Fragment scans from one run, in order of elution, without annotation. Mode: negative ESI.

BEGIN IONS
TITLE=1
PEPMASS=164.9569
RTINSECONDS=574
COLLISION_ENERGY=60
78.959 100
96.970 53
END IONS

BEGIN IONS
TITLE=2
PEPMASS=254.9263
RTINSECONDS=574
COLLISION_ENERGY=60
78.959 100
184.002 3
186.939 31
END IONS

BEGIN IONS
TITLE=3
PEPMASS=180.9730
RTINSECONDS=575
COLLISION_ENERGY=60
68.996 100
86.986 21
112.986 47
END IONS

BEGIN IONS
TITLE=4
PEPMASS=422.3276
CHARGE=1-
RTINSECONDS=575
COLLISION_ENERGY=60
50.929 62
53.917 61
101.887 70
126.011 82
378.918 92
397.046 100
END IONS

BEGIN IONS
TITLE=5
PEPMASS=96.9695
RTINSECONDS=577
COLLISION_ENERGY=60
78.959 100
96.970 9
END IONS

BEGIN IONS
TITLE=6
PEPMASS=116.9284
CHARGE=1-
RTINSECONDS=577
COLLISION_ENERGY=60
99.926 91
116.929 100
END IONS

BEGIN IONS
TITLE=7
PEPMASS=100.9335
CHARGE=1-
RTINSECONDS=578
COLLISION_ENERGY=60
83.931 19
91.462 1
100.934 100
END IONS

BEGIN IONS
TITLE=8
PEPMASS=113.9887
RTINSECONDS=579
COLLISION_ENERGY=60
68.996 100
69.999 96
113.989 5
END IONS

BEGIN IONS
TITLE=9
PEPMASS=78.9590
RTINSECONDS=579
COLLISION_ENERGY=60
62.964 1
78.959 100
END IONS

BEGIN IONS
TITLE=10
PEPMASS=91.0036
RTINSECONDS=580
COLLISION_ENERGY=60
50.975 84
61.644 85
61.777 100
END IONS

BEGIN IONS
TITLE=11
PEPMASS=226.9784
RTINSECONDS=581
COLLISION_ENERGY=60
62.964 5
68.996 99
70.999 6
78.959 100
86.994 14
96.970 3
102.989 32
112.986 33
114.988 5
130.984 43
136.932 40
158.979 20
164.928 14
180.922 14
END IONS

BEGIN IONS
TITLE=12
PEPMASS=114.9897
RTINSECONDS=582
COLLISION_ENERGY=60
68.996 100
69.999 4
97.931 23
99.926 8
END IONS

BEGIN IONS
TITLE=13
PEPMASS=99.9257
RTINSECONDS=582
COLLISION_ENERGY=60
55.583 2
72.132 2
79.736 2
83.931 4
86.021 2
99.926 100
END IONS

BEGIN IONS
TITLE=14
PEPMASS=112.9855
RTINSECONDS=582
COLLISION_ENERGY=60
68.996 100
END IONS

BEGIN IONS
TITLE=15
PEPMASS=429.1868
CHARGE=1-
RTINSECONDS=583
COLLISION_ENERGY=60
68.996 17
95.051 22
112.986 82
145.100 13
190.222 15
201.000 14
246.125 38
278.113 28
293.212 100
315.198 17
END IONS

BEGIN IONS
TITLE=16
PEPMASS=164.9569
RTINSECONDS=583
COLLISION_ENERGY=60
78.959 100
96.970 52
END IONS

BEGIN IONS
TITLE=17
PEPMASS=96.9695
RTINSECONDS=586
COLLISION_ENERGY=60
78.959 100
96.970 8
END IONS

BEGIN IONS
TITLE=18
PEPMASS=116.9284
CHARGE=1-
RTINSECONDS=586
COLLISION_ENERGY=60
99.926 94
116.929 100
END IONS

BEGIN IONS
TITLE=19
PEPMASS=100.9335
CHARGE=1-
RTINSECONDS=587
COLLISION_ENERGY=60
83.931 17
100.934 100
END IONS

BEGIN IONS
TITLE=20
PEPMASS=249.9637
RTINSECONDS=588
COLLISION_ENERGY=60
58.991 7
60.987 28
61.988 4
68.996 100
69.999 36
78.959 8
112.986 47
113.989 46
114.990 3
148.053 8
154.974 22
155.977 21
205.124 6
221.785 4
234.114 39
235.122 9
END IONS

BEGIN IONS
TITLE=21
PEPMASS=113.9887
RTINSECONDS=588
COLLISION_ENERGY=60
68.996 100
69.999 93
113.989 5
END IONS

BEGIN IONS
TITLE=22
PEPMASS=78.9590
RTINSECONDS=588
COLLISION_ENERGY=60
62.964 1
78.959 100
END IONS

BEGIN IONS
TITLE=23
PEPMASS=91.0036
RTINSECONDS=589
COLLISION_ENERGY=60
53.087 86
78.121 100
81.545 89
END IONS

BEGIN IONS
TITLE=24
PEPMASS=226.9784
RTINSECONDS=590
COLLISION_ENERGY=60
62.964 4
68.996 99
70.999 4
78.959 100
86.994 13
102.989 30
112.986 32
114.989 7
126.905 3
130.984 46
136.932 36
158.979 16
164.927 16
180.922 17
END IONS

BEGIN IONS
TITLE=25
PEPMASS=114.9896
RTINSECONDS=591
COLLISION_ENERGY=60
68.996 100
69.999 3
97.931 22
99.926 8
END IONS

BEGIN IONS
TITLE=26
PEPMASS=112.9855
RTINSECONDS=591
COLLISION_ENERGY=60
68.996 100
END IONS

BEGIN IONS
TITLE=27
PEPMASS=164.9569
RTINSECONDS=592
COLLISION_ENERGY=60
78.959 100
96.970 51
END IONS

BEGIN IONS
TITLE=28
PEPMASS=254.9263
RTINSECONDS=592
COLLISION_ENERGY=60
78.959 100
186.939 29
END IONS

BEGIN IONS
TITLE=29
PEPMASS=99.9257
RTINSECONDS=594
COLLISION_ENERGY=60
53.774 2
69.370 2
83.931 4
84.522 3
99.926 100
END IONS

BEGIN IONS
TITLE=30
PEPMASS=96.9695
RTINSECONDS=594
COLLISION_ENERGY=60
78.959 100
96.970 9
END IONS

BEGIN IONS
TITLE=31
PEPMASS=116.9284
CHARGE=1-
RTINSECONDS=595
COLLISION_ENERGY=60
99.926 91
100.926 3
116.929 100
END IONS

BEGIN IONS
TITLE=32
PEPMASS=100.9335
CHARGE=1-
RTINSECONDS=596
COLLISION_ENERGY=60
83.931 18
100.934 100
END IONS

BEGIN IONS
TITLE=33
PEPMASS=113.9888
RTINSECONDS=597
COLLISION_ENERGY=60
68.996 100
69.999 93
113.989 5
END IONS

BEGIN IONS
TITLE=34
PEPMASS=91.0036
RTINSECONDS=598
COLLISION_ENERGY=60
55.457 86
59.744 82
63.278 79
78.178 91
78.572 100
86.163 97
END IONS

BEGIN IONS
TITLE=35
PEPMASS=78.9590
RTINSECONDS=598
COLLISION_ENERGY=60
62.964 1
78.959 100
END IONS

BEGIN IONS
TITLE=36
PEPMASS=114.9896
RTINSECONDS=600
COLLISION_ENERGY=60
68.996 100
69.999 3
97.931 19
99.926 8
114.990 3
END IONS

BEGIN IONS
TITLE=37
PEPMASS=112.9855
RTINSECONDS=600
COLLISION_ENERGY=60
68.996 100
END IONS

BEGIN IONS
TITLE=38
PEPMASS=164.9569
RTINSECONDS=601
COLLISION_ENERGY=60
78.959 100
96.970 51
END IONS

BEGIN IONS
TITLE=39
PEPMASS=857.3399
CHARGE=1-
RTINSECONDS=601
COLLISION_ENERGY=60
68.996 4
84.991 3
112.986 100
END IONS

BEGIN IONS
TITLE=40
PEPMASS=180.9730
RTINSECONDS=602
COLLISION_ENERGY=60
68.996 100
86.986 23
112.986 46
END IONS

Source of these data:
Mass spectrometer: Thermo Q Exactive Orbitrap
Preparation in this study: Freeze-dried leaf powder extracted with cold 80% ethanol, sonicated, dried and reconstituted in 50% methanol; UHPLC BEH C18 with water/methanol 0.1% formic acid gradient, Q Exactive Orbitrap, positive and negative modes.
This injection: method: negative mode; run type: pooled QC; material: Plant; chromatography: Reversed phase; ACQUITY UPLC BEH C18 (100 x 2.1mm,1.7um)
Data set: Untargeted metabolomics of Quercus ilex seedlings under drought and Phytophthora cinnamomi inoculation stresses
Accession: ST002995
